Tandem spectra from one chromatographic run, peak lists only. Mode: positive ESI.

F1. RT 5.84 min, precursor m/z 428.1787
91.052[0.25] 103.079[0.33] 147.107[0.22] 155.036[0.18] 222.969[0.25] 260.909[0.24] 281.896[0.32] 290.895[0.22]
306.191[0.25] 324.214[0.19] 339.389[0.26] 382.877[0.18] 405.164[1.00] 418.747[0.22] 423.177[0.60] 426.348[0.19]
426.656[0.25] 428.179[0.78]

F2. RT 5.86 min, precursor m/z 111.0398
79.017[1.00] 97.030[0.35] 99.013[0.41] 100.032[0.32] 100.921[0.06] 102.094[0.09]

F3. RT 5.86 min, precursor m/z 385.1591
85.029[0.11] 225.148[0.20] 241.149[0.14] 243.163[0.18] 251.907[0.19] 261.174[0.39] 269.177[0.22] 287.188[0.12]
305.203[0.21] 306.903[0.11] 314.842[0.12] 336.898[0.15] 338.907[0.12] 345.158[0.12] 365.861[0.11] 367.143[0.93]
383.292[0.17] 385.156[1.00]

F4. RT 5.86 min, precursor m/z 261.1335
176.897[0.08] 193.943[0.10] 197.884[0.08] 207.054[0.14] 238.969[0.08] 246.103[0.03] 246.866[0.04] 252.914[0.08]
256.929[0.08] 261.131[1.00]

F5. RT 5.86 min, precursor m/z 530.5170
103.074[0.77] 130.040[0.48] 147.096[0.57] 161.121[0.56] 165.102[0.59] 167.112[0.52] 215.149[0.49] 280.051[0.52]
321.116[0.56] 363.225[0.50] 377.976[0.55] 379.852[0.55] 395.479[0.68] 421.258[0.55] 465.280[0.72] 501.570[0.59]
507.462[1.00] 513.334[0.49]

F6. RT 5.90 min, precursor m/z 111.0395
79.017[0.71] 87.005[1.00] 93.063[0.60] 97.028[0.61]

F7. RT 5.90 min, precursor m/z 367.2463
184.938[0.11] 193.945[0.18] 221.024[0.11] 221.118[0.10] 221.172[0.15] 263.095[0.10] 305.180[0.09] 321.076[0.10]
334.888[0.10] 336.880[0.10] 345.192[0.09] 348.217[0.10] 358.189[0.12] 358.897[0.16] 360.860[0.11] 365.151[0.10]
365.264[0.11] 367.243[1.00]

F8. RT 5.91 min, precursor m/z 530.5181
89.052[0.47] 163.030[0.57] 205.151[0.56] 224.891[0.44] 253.912[0.58] 305.361[0.49] 305.875[0.45] 332.123[0.43]
342.810[0.42] 394.193[0.44] 399.206[0.44] 444.081[0.52] 455.938[0.53] 463.243[0.51] 498.493[1.00] 507.494[0.64]
508.500[0.81] 523.290[0.48]

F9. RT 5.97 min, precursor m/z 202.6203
81.092[0.36] 83.088[0.34] 97.099[0.24] 149.014[1.00] 150.015[0.16] 180.181[0.24] 181.099[0.27] 190.121[0.23]
191.116[0.39] 200.095[0.06] 201.077[0.17]

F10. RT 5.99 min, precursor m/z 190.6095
93.077[0.16] 109.101[0.44] 111.081[0.16] 118.999[0.16] 121.102[0.25] 131.002[0.54] 131.019[0.20] 135.941[0.17]
137.011[0.18] 141.120[0.15] 149.013[0.65] 167.023[1.00] 168.026[0.12] 170.028[0.17] 170.095[0.20] 185.034[0.40]
188.106[0.75]

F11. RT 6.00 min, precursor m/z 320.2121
121.100[0.15] 123.117[0.17] 131.002[0.09] 149.010[0.10] 216.115[0.14] 223.054[0.20] 231.933[0.11] 232.935[0.19]
234.897[0.15] 235.097[0.10] 265.146[0.21] 272.914[0.15] 283.156[0.27] 283.253[0.11] 299.903[0.12] 301.161[0.13]
302.171[0.18] 320.211[1.00]

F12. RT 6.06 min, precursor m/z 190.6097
81.070[0.25] 93.071[0.23] 97.065[0.13] 111.082[0.21] 111.119[0.36] 119.001[0.24] 121.105[0.16] 131.003[0.75]
135.113[0.17] 141.127[0.28] 149.013[0.64] 167.022[1.00] 179.109[0.49] 181.097[0.47] 185.034[0.49] 186.040[0.15]
188.106[0.36] 189.045[0.14]

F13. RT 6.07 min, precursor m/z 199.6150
100.989[0.28] 103.028[0.45] 112.025[0.37] 122.103[0.25] 131.000[0.42] 136.125[0.27] 145.075[0.25] 149.010[0.55]
150.011[0.25] 167.010[0.27] 174.989[0.25] 179.101[0.79] 188.109[1.00] 190.102[0.27] 191.187[0.29] 197.109[0.27]
197.144[0.28] 197.188[0.29]

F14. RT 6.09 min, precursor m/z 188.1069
131.005[1.00] 131.976[0.41] 152.954[0.56] 167.025[0.34] 170.960[0.48] 188.107[0.83]

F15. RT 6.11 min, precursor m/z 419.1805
222.974[0.07] 233.111[0.06] 240.987[0.07] 247.880[0.06] 259.985[0.06] 281.143[0.07] 304.894[0.06] 341.267[0.48]
341.875[0.05] 365.061[0.06] 365.147[0.07] 383.153[0.19] 396.951[0.06] 400.843[0.06] 401.166[0.11] 402.167[0.09]
402.675[0.06] 419.179[1.00]

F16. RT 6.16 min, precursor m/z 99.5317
79.017[0.43] 82.017[0.24] 84.960[0.23] 88.022[1.00] 97.031[0.78]

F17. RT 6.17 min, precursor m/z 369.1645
136.923[0.32] 138.918[0.08] 154.933[0.20] 172.945[0.18] 173.947[0.07] 190.955[0.27] 203.952[0.07] 208.965[0.18]
210.112[0.07] 233.095[0.08] 289.164[0.08] 289.203[0.08] 296.291[0.12] 347.028[0.10] 351.145[0.18] 361.215[0.09]
367.232[0.14] 369.161[1.00]

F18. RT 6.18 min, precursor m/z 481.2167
154.058[0.07] 223.137[0.07] 227.198[0.08] 233.067[0.07] 241.149[0.09] 243.160[0.19] 259.159[0.10] 313.201[0.08]
321.118[0.08] 322.912[0.06] 331.220[0.07] 357.226[0.08] 375.238[0.11] 401.269[0.11] 413.446[0.10] 419.268[0.30]
420.295[0.06] 481.215[1.00]

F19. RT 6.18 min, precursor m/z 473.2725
95.088[0.19] 124.086[0.19] 165.091[0.16] 227.203[0.52] 273.850[0.21] 279.033[0.16] 382.989[0.17] 388.863[0.17]
388.893[0.22] 449.205[0.16] 454.500[0.24] 455.229[0.22] 457.223[0.16] 459.955[0.15] 470.267[0.16] 470.376[0.35]
471.347[0.91] 473.275[1.00]

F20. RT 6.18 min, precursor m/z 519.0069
89.062[0.31] 117.089[0.24] 227.208[0.34] 266.867[0.22] 278.095[0.22] 305.871[0.26] 319.805[0.23] 420.404[0.22]
442.251[0.22] 477.258[0.24] 480.499[0.30] 498.496[0.53] 501.315[0.29] 507.496[0.92] 516.417[0.31] 516.497[0.28]
517.302[1.00] 517.373[0.38]

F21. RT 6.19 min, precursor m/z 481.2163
225.153[0.10] 233.069[0.05] 241.147[0.07] 243.163[0.17] 261.171[0.14] 269.178[0.13] 287.187[0.14] 304.869[0.05]
331.214[0.06] 357.235[0.05] 375.243[0.14] 380.867[0.05] 401.258[0.16] 402.263[0.10] 419.264[0.22] 444.174[0.06]
469.252[0.05] 481.211[1.00]

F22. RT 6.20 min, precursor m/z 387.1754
172.943[0.13] 173.122[0.09] 181.082[0.08] 190.952[0.08] 224.872[0.08] 279.906[0.10] 302.172[0.10] 303.185[0.12]
332.845[0.11] 342.863[0.09] 350.864[0.08] 368.875[0.12] 369.162[1.00] 370.169[0.10] 377.020[0.10] 377.767[0.08]
385.216[0.08] 387.172[0.90]

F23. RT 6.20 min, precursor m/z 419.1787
81.074[0.08] 109.098[0.11] 136.010[0.07] 213.046[0.08] 213.114[0.07] 221.065[0.08] 240.936[0.06] 242.093[0.05]
283.901[0.07] 309.907[0.10] 365.139[0.12] 366.139[0.07] 383.151[0.12] 384.160[0.08] 390.340[0.08] 401.166[0.33]
405.792[0.08] 419.175[1.00]

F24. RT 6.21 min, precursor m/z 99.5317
79.018[0.19] 80.989[0.03] 88.023[1.00] 88.067[0.09] 89.025[0.07] 91.030[0.06] 97.029[0.49] 97.074[0.02]

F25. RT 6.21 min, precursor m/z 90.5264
80.067[0.19] 80.980[0.10] 88.024[1.00] 88.922[0.05]

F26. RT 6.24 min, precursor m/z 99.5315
79.021[0.12] 88.024[1.00] 89.024[0.11] 97.028[0.51]

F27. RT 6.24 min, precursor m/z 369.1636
154.933[0.12] 166.930[0.13] 172.943[0.20] 175.943[0.15] 182.097[0.13] 190.954[0.43] 194.948[0.11] 211.957[0.14]
268.259[0.11] 283.270[0.10] 290.930[0.10] 296.287[0.12] 307.209[0.11] 332.881[0.12] 338.403[0.17] 349.195[0.10]
353.193[0.13] 369.160[1.00]

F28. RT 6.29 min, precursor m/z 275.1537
161.069[0.13] 171.015[0.13] 183.078[0.18] 194.911[0.22] 201.079[0.12] 206.903[0.15] 212.928[0.08] 227.201[0.10]
230.931[0.20] 233.103[0.08] 233.156[0.12] 244.960[0.06] 248.943[0.17] 250.941[0.10] 257.144[0.19] 257.244[0.14]
266.952[0.11] 275.154[1.00]

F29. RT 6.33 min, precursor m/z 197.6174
84.958[0.31] 112.078[0.15] 112.998[0.26] 121.101[0.50] 131.005[0.18] 132.995[0.14] 135.051[0.27] 139.067[0.14]
149.010[1.00] 150.015[0.24] 155.153[0.32] 167.023[0.92] 175.029[0.23] 178.975[0.26] 186.105[0.48] 192.984[0.23]
193.037[0.17] 195.115[0.68]

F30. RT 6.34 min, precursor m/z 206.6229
91.064[0.28] 93.069[0.25] 97.060[0.20] 112.993[0.22] 117.999[0.27] 123.119[0.54] 131.006[0.64] 138.136[0.20]
149.010[0.28] 150.135[0.24] 151.053[0.23] 155.145[0.33] 164.984[0.30] 167.022[0.88] 186.106[1.00] 195.123[0.26]
202.006[0.21] 204.121[0.32]

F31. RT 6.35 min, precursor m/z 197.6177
112.994[0.25] 121.112[0.24] 123.122[0.23] 131.002[0.57] 135.114[0.37] 149.010[0.50] 154.996[0.29] 156.963[0.21]
167.023[0.90] 177.108[0.29] 177.210[0.23] 184.970[0.36] 185.027[0.27] 186.112[1.00] 189.040[0.25] 192.979[0.19]
194.908[0.19] 195.119[0.53]

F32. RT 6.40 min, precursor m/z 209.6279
86.973[0.14] 111.113[0.15] 123.115[0.15] 125.128[0.14] 131.003[0.91] 131.027[0.14] 137.133[0.14] 149.016[0.23]
167.023[1.00] 179.118[0.19] 186.963[0.18] 187.028[0.15] 189.112[0.37] 189.174[0.17] 192.946[0.15] 198.120[0.26]
200.951[0.17] 207.129[0.21]

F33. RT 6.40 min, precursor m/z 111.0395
74.974[0.14] 79.019[0.97] 97.028[1.00] 100.016[0.48] 101.975[0.19]

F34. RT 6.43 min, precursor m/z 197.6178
93.019[0.20] 93.073[0.24] 112.990[0.19] 116.988[0.18] 121.101[0.70] 131.000[0.68] 132.045[0.19] 135.119[0.28]
137.139[0.28] 149.012[0.67] 155.143[0.23] 167.023[1.00] 175.957[0.25] 179.143[0.26] 185.057[0.20] 186.108[0.47]
192.979[0.27] 195.116[0.20]

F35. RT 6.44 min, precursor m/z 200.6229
97.098[0.16] 99.999[0.14] 109.099[0.15] 124.120[0.14] 131.002[0.52] 137.130[0.15] 149.010[0.80] 150.010[0.16]
167.021[1.00] 168.029[0.17] 171.024[0.22] 171.164[0.14] 172.029[0.11] 177.980[0.15] 183.211[0.11] 185.030[0.14]
189.109[0.38] 198.118[0.34]

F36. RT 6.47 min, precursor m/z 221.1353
90.977[0.33] 95.083[0.24] 97.100[0.30] 131.007[0.26] 149.010[0.21] 155.932[0.51] 167.022[0.67] 184.026[0.25]
189.112[1.00] 198.120[0.79] 203.065[0.37] 204.028[0.23] 208.123[0.28] 208.245[0.20] 209.104[0.13] 210.143[0.37]
212.211[0.28] 212.910[0.30]

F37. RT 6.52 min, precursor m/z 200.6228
97.098[0.16] 99.985[0.13] 109.100[0.10] 131.004[0.32] 149.013[0.69] 158.053[0.15] 159.974[0.13] 167.023[1.00]
174.059[0.08] 189.108[0.11]

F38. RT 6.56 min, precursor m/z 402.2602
152.063[0.05] 174.072[0.03] 258.251[0.04] 260.094[0.04] 276.199[0.03] 303.835[0.04] 355.850[0.04] 365.016[0.04]
376.250[0.04] 381.900[0.04] 385.178[0.04] 386.880[0.03] 393.020[0.04] 399.752[0.15] 399.814[0.03] 400.257[0.13]
400.304[0.08] 402.260[1.00]

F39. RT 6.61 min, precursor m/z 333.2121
111.112[0.06] 135.112[0.06] 183.079[0.15] 189.043[0.08] 207.051[0.07] 219.029[0.07] 228.107[0.07] 231.051[0.06]
231.111[0.07] 251.086[0.07] 255.214[0.06] 269.166[0.06] 277.097[0.16] 299.070[0.06] 302.074[0.09] 311.704[0.09]
331.199[0.05] 333.211[1.00]

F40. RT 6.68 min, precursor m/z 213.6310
81.070[0.09] 98.975[0.15] 103.020[0.22] 111.080[0.10] 112.029[0.11] 119.000[0.12] 121.103[0.34] 131.002[0.68]
137.131[0.14] 149.012[0.54] 149.131[0.22] 167.023[1.00] 170.860[0.12] 185.040[0.09] 193.115[0.46] 202.120[0.43]
204.031[0.14] 211.116[0.12]

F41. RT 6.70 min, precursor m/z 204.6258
81.068[0.11] 85.100[0.11] 97.061[0.12] 97.089[0.10] 98.975[0.12] 112.981[0.08] 131.001[0.45] 135.115[0.21]
137.135[0.16] 149.017[0.28] 151.015[0.10] 156.044[0.09] 167.023[1.00] 169.160[0.18] 185.039[0.09] 185.085[0.13]
193.115[0.42] 202.122[0.27]

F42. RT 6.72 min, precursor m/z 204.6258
95.086[0.22] 98.978[0.18] 100.958[0.06] 113.082[0.16] 119.002[0.11] 121.095[0.12] 125.162[0.12] 131.000[0.42]
131.038[0.03] 137.007[0.12] 149.013[0.72] 167.024[0.43] 185.033[0.09] 193.116[1.00] 193.244[0.06] 194.159[0.05]
202.121[0.41]

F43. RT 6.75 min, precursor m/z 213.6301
95.094[0.12] 98.975[0.15] 111.080[0.17] 130.994[0.16] 137.011[0.15] 149.012[0.36] 167.024[0.71] 170.100[0.15]
172.109[0.13] 186.051[0.11] 192.959[0.14] 193.117[1.00] 193.181[0.16] 194.911[0.11] 202.122[0.68] 205.120[0.13]
208.050[0.17] 211.126[0.45]

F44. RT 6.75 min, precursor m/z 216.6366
85.101[0.14] 100.992[0.15] 109.100[0.12] 121.099[0.17] 131.002[0.25] 149.012[0.60] 165.161[0.12] 167.028[0.35]
169.030[0.14] 174.966[0.17] 185.039[0.14] 187.116[0.18] 190.038[0.15] 196.126[0.72] 198.869[0.13] 205.128[1.00]
207.210[0.14] 215.134[0.18]

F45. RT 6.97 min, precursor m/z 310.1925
109.104[0.14] 149.007[0.10] 151.145[0.13] 168.949[0.11] 198.087[0.10] 205.046[0.11] 205.090[0.20] 215.133[0.12]
233.073[0.24] 233.900[0.13] 237.141[0.12] 251.080[0.15] 255.233[0.43] 277.089[0.10] 277.121[0.11] 303.183[0.11]
304.188[0.11] 310.191[1.00]

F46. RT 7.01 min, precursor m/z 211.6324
83.083[0.19] 110.107[0.24] 123.117[0.38] 131.002[0.75] 135.114[0.28] 149.015[0.69] 149.080[0.19] 149.130[0.26]
151.014[0.39] 152.144[0.39] 153.131[0.26] 167.025[1.00] 185.039[0.23] 192.922[0.31] 193.181[0.37] 200.129[0.92]
209.128[0.91] 210.124[0.27]

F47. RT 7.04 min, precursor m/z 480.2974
199.126[0.12] 207.053[0.11] 242.159[0.11] 284.137[0.13] 307.222[0.13] 350.169[0.12] 365.257[0.13] 373.027[0.12]
403.278[0.15] 437.226[0.15] 447.240[0.19] 461.838[0.15] 465.221[0.30] 477.286[0.54] 477.785[0.31] 477.945[0.14]
478.298[0.12] 480.292[1.00]

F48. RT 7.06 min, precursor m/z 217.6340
97.067[0.28] 100.990[0.24] 109.101[0.17] 119.001[0.16] 130.994[0.35] 135.117[0.23] 157.084[0.15] 167.022[0.41]
167.054[0.19] 169.017[0.12] 185.030[0.27] 193.038[0.21] 197.120[0.31] 206.124[1.00]

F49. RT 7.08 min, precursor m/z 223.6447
98.106[0.11] 109.104[0.20] 116.983[0.10] 123.117[0.13] 131.004[0.54] 133.035[0.15] 149.011[0.69] 149.034[0.17]
158.971[0.13] 166.896[0.10] 167.024[0.71] 173.929[0.14] 185.115[0.12] 190.041[0.16] 194.128[0.12] 203.131[0.40]
209.121[0.12] 212.137[1.00]

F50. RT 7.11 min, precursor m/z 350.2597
112.030[0.05] 151.146[0.04] 183.055[0.04] 223.048[0.32] 231.145[0.15] 239.236[0.09] 241.054[0.04] 268.130[0.05]
271.909[0.04] 295.197[0.06] 307.112[0.05] 313.206[0.28] 313.276[0.12] 320.908[0.04] 330.199[0.04] 331.213[0.27]
331.279[0.04] 350.258[1.00]

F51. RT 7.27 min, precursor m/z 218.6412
95.086[0.14] 97.097[0.11] 111.115[0.14] 121.098[0.14] 131.003[0.21] 135.113[0.12] 136.092[0.11] 136.116[0.09]
149.013[0.73] 163.153[0.17] 167.024[1.00] 168.029[0.03] 170.969[0.07] 185.053[0.11] 200.932[0.10] 207.135[0.14]
209.126[0.12] 217.105[0.16]

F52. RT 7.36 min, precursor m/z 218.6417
93.066[0.11] 95.086[0.23] 97.098[0.12] 98.975[0.11] 107.082[0.11] 112.991[0.10] 121.100[0.18] 125.092[0.10]
135.113[0.12] 149.011[0.67] 151.005[0.18] 151.049[0.14] 167.023[1.00] 185.031[0.23] 207.135[0.74] 210.106[0.12]
216.141[0.22] 217.104[0.58]

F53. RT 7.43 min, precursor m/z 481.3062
109.099[0.21] 140.064[0.16] 225.115[0.19] 227.088[0.22] 228.090[0.22] 229.096[0.19] 245.068[0.25] 247.074[0.19]
283.263[0.41] 325.198[0.35] 334.766[0.22] 373.264[0.21] 438.828[0.19] 478.295[0.31] 478.801[0.33] 478.967[0.26]
479.318[0.79] 481.308[1.00]

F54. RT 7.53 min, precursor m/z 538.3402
133.092[0.32] 177.109[0.16] 201.160[0.19] 215.034[0.15] 283.261[0.20] 284.272[0.17] 285.265[0.19] 297.272[0.19]
298.295[0.19] 309.278[0.60] 329.699[0.15] 363.235[0.23] 498.500[0.16] 507.498[0.34] 509.295[0.21] 518.809[0.20]
536.338[0.19] 538.338[1.00]

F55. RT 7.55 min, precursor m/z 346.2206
161.064[0.14] 174.072[0.14] 196.091[0.07] 205.039[0.11] 207.051[0.13] 208.057[0.08] 218.103[0.31] 227.103[0.22]
233.068[0.08] 233.085[0.09] 234.073[0.12] 251.084[0.11] 251.162[0.08] 253.257[0.08] 277.092[0.16] 283.264[0.30]
337.119[0.08] 346.222[1.00]

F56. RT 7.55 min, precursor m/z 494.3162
89.057[0.13] 133.108[0.11] 159.106[0.11] 167.177[0.17] 176.022[0.10] 221.137[0.15] 283.272[0.10] 297.276[0.11]
312.298[0.09] 333.278[0.12] 334.166[0.10] 399.219[0.10] 432.826[0.14] 435.221[0.13] 442.228[0.11] 476.390[0.14]
479.358[0.11] 494.311[1.00]

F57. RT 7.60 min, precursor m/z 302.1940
90.976[0.19] 152.059[0.22] 157.025[0.15] 174.078[0.21] 183.080[0.21] 207.067[0.17] 221.025[0.19] 225.060[0.14]
233.074[0.28] 251.076[0.25] 277.098[0.30] 283.151[0.12] 283.262[0.55] 284.266[0.09] 285.275[0.14] 298.913[0.13]
302.195[1.00]

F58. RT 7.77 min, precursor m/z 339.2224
124.949[0.04] 179.188[0.22] 205.104[0.25] 209.016[0.09] 269.143[0.19] 278.103[0.22] 281.283[0.12] 292.880[0.13]
321.215[0.21] 337.108[0.14] 339.220[1.00]

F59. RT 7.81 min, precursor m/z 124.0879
87.270[0.02] 124.087[1.00]

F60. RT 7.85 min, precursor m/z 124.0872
107.063[0.07] 124.087[1.00]

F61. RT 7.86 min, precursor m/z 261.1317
202.898[0.07] 210.893[0.02] 220.935[0.05] 243.128[0.06] 244.924[0.06] 246.128[0.07] 261.132[1.00]

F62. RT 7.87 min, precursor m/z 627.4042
133.086[0.04] 177.124[0.03] 291.116[0.03] 311.298[0.06] 312.114[0.03] 312.302[0.12] 332.836[0.03] 359.205[0.04]
364.339[0.03] 403.345[0.04] 470.319[0.04] 490.813[0.03] 563.367[0.03] 566.776[0.03] 583.308[0.03] 624.917[0.03]
625.389[0.03] 627.396[1.00]

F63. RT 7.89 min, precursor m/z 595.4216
89.062[0.06] 203.181[0.04] 256.229[0.04] 289.143[0.07] 297.282[0.04] 298.290[0.04] 309.286[0.04] 311.294[0.12]
312.296[0.05] 371.113[0.04] 385.884[0.04] 433.267[0.05] 460.811[0.04] 529.804[0.06] 561.323[0.06] 574.784[0.04]
579.434[0.05] 595.418[1.00]

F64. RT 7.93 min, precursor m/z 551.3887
85.100[0.23] 177.114[0.23] 177.992[0.24] 234.964[0.20] 246.921[0.18] 299.720[0.20] 311.297[0.62] 314.177[0.21]
327.976[0.23] 338.828[0.18] 527.238[0.18] 527.988[0.35] 538.336[0.18] 539.492[0.24] 548.362[0.26] 549.304[0.24]
549.375[0.20] 551.391[1.00]

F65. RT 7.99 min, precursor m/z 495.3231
133.080[0.69] 207.145[0.40] 262.967[0.45] 298.157[0.50] 340.811[0.50] 356.927[0.71] 361.847[0.40] 389.340[0.67]
399.373[0.71] 458.805[0.46] 460.778[0.10] 467.789[0.14] 475.811[0.37] 493.241[0.31] 493.356[1.00] 493.470[0.31]

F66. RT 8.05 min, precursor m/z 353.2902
212.081[0.30] 240.919[0.38] 313.298[0.17] 331.309[0.17] 334.869[0.18] 353.291[1.00]

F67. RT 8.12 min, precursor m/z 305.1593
163.098[0.13] 179.071[0.10] 197.113[0.13] 227.071[0.07] 263.935[0.09] 281.070[0.03] 301.378[0.02] 305.159[1.00]

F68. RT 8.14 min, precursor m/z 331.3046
113.098[0.29] 139.071[0.30] 161.036[0.08] 162.913[0.21] 251.267[0.27] 253.284[0.30] 267.133[0.30] 302.817[0.24]
311.869[0.17] 314.301[0.20] 329.163[0.40] 331.302[1.00]

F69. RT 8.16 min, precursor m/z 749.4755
175.080[0.71] 184.889[0.52] 215.086[0.48] 227.203[0.98] 269.134[0.67] 311.302[0.43] 312.718[0.60] 410.803[0.47]
447.266[0.65] 556.364[0.61] 581.981[0.44] 682.404[0.62] 683.414[0.55] 732.449[0.53] 745.499[0.59] 747.278[0.55]
747.462[1.00] 747.526[0.70]

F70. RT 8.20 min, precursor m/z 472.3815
184.128[0.06] 194.115[0.07] 196.136[0.18] 201.020[0.06] 222.160[0.06] 227.148[0.06] 237.160[0.07] 250.140[0.03]
250.181[0.06] 252.007[0.02] 270.195[0.07] 275.137[0.07] 405.275[0.07] 410.192[0.05] 434.756[0.06] 454.369[0.04]
455.368[0.05] 472.379[1.00]

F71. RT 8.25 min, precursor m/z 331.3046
99.064[1.00] 117.071[0.36] 148.079[0.47] 276.880[0.38] 310.835[0.39] 312.190[0.44] 315.302[0.40]

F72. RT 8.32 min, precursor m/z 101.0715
101.073[1.00]

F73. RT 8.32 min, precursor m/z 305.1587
230.975[0.15] 259.886[0.15] 281.859[0.06] 285.268[0.15] 299.111[0.08] 303.139[0.18] 305.156[1.00]

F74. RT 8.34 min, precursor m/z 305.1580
90.976[0.07] 184.889[0.08] 303.163[0.09] 303.200[0.03] 303.308[0.06] 305.158[1.00]

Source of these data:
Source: Homo sapiens
Instrument: maXis
Sample: material: facial skin swab; extract: ethanol-water 1:1; clinical group: healthy; method: C18 reverse phase, ESI positive, maXis
Project: Shiseido skin samples
